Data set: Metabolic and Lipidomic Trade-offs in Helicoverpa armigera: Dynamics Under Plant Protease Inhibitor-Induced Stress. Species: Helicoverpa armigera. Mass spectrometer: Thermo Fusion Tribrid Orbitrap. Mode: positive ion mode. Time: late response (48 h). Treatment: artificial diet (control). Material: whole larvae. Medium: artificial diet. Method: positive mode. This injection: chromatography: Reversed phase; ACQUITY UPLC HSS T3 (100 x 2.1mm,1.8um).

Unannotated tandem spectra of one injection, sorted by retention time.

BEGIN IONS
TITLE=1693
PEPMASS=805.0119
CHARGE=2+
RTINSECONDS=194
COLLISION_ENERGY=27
86.0959 6
146.9807 26
339.2869 10
485.2603 76
486.2639 7
544.3333 100
545.3367 12
END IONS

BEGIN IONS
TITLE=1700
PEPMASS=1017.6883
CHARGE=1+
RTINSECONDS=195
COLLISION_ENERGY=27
86.0959 2
104.1064 14
184.0720 100
478.3258 6
496.3361 25
504.3410 2
522.3516 13
END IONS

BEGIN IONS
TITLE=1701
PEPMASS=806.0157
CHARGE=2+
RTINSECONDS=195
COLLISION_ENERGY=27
86.0960 10
146.9807 41
339.2867 11
340.2899 5
361.2688 3
485.2603 82
486.2636 42
487.2655 5
544.3334 100
545.3368 63
546.3394 10
END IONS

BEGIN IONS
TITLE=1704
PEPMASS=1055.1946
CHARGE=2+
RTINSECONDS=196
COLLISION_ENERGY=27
86.0959 7
104.1064 16
146.9806 10
184.0719 100
198.0875 10
485.2601 42
486.2633 7
504.3414 5
522.3513 40
523.3549 7
544.3332 88
545.3365 17
794.5109 4
1043.6970 4
END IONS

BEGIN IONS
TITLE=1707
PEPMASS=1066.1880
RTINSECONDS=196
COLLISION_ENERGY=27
86.0960 10
146.9808 38
198.0876 2
339.2869 15
361.2688 3
485.2605 99
486.2639 11
544.3336 100
545.3370 15
END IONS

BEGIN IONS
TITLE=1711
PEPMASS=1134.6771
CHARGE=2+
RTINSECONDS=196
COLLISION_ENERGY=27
107.5823 6
142.2758 6
146.9807 5
173.5017 58
184.0720 7
405.9512 6
405.9804 8
485.2608 38
486.2639 19
544.3335 100
545.3371 71
662.2432 5
736.7934 6
1066.6824 17
END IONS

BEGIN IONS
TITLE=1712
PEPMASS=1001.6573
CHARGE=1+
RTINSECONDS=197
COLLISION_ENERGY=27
86.0960 2
184.0720 100
504.3414 4
522.3518 16
END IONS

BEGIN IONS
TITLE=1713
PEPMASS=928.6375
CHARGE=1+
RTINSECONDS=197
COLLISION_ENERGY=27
86.0956 8
88.9290 3
146.9808 38
148.8177 3
148.8286 2
148.8384 5
148.8498 7
148.8600 4
184.0719 3
339.2868 20
485.2605 100
544.3337 79
758.2983 2
803.3536 3
END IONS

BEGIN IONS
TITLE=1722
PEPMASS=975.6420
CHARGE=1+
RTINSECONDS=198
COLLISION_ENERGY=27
86.0960 2
104.1063 9
184.0719 100
478.3256 4
496.3360 16
504.3405 3
522.3514 12
END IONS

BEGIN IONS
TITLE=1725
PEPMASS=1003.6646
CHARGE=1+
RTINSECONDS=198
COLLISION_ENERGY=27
86.0960 2
184.0720 100
185.0755 18
186.0763 7
505.3443 2
522.3516 6
523.3552 8
524.2689 3
524.3583 6
END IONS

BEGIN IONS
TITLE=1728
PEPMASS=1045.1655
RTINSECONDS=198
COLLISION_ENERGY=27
86.0960 2
184.0721 100
185.0753 11
504.3414 2
505.3450 2
522.3519 11
523.3553 11
END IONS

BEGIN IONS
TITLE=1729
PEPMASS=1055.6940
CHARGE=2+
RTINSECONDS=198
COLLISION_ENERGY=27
86.0959 10
104.1063 22
146.9807 15
184.0719 93
198.0874 12
339.2868 7
485.2602 58
486.2638 11
522.3513 33
523.3547 13
544.3333 100
545.3364 30
794.5098 6
1055.6843 6
END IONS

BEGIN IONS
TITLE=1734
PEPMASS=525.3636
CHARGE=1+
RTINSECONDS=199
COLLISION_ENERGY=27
86.0959 3
184.0721 100
185.0756 52
186.0763 64
187.0797 14
507.3504 4
525.3605 3
END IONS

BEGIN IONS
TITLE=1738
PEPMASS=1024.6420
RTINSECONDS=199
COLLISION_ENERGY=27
86.0959 13
104.1062 4
146.9807 61
147.9840 2
184.0719 39
185.0754 3
339.2868 18
340.2899 11
361.2690 4
485.2602 100
486.2637 76
544.3333 83
545.3369 82
545.3855 2
END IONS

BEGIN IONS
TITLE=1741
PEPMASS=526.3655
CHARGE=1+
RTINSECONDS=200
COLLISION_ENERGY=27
86.0958 4
89.0593 4
133.0850 6
184.0720 98
185.0755 64
186.0763 100
187.0798 33
188.0809 11
327.1971 3
341.2941 3
508.3516 4
526.3619 5
END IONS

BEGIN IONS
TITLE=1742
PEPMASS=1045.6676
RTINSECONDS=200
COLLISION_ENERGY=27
86.0959 3
146.9807 3
184.0720 100
185.0754 17
186.0762 6
485.2605 7
522.3516 6
523.3552 9
524.3577 5
544.3333 7
END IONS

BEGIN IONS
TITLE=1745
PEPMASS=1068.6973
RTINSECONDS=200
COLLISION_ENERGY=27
86.0957 16
146.9807 87
148.8365 13
148.8466 12
339.2876 15
340.2900 12
485.2605 60
486.2637 100
487.2658 69
488.2687 29
544.3331 54
545.3372 88
546.3394 95
547.3420 42
END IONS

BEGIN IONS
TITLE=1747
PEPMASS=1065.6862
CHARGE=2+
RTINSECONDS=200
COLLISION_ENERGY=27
86.0959 3
146.9807 7
339.2868 3
485.2603 44
544.3333 100
1065.6780 4
END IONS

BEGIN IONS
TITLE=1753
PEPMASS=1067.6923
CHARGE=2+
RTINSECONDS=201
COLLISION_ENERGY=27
86.0960 7
104.1061 2
146.9808 14
173.5000 3
339.2878 3
485.2603 36
486.2637 43
487.2665 21
544.3334 72
545.3368 100
546.3395 59
1067.6869 8
END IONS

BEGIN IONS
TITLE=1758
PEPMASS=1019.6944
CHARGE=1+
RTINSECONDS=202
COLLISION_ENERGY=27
104.1064 15
184.0720 100
185.0755 17
186.0763 6
459.2450 4
479.3291 4
485.2609 5
496.3360 9
497.3393 14
498.3418 9
522.3528 5
523.3552 6
524.3601 4
544.3368 3
END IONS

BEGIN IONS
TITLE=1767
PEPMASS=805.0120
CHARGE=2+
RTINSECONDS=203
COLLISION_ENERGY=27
86.0959 6
146.9807 26
339.2867 9
485.2603 76
486.2637 6
544.3334 100
545.3369 10
END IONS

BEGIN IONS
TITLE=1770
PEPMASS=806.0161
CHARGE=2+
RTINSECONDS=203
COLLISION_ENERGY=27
86.0959 8
146.9807 41
339.2867 12
340.2904 5
361.2686 2
485.2603 81
486.2638 42
487.2662 6
544.3334 100
545.3367 65
546.3397 10
END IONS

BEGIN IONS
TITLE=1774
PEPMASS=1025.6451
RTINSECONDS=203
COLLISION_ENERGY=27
86.0958 17
104.1062 5
146.9808 69
184.0721 38
339.2865 11
340.2904 11
405.8905 5
485.2606 88
486.2635 100
487.2658 50
524.2695 19
544.3335 58
545.3370 86
546.3396 59
END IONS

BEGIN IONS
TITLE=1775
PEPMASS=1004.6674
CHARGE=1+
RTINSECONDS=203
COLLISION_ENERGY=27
86.0958 2
184.0720 100
185.0755 26
186.0761 16
522.3533 2
523.3540 7
524.2689 6
524.3590 7
525.2722 8
525.3619 4
END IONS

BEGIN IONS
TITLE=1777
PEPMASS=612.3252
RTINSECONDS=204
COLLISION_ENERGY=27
86.0959 10
146.9807 47
339.2867 25
361.2684 4
485.2603 100
544.3334 74
END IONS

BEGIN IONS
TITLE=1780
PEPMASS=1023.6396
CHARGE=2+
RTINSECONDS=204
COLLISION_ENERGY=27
86.0959 2
146.9807 7
184.0720 6
339.2868 3
485.2602 44
544.3333 100
END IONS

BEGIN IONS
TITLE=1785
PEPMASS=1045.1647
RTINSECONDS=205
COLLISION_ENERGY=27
86.0960 2
184.0721 100
185.0754 11
485.2606 3
504.3415 2
505.3448 2
522.3519 11
523.3553 10
544.3338 3
END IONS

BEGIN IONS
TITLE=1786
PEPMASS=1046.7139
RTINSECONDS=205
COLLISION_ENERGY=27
86.0959 6
146.9807 12
184.0720 100
185.0755 24
186.0763 12
339.2866 4
485.2603 18
486.2636 15
522.3517 4
523.3553 9
524.3574 9
525.3609 3
544.3336 15
545.3367 15
END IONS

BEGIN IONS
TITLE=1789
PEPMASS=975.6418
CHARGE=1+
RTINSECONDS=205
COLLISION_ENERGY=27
86.0960 3
104.1063 15
184.0719 100
478.3251 6
496.3358 26
504.3422 3
522.3516 11
END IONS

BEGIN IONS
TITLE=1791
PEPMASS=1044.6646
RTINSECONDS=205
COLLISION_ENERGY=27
86.0960 2
184.0721 100
185.0755 10
485.2607 2
504.3414 2
505.3449 2
522.3519 10
523.3552 10
544.3337 2
END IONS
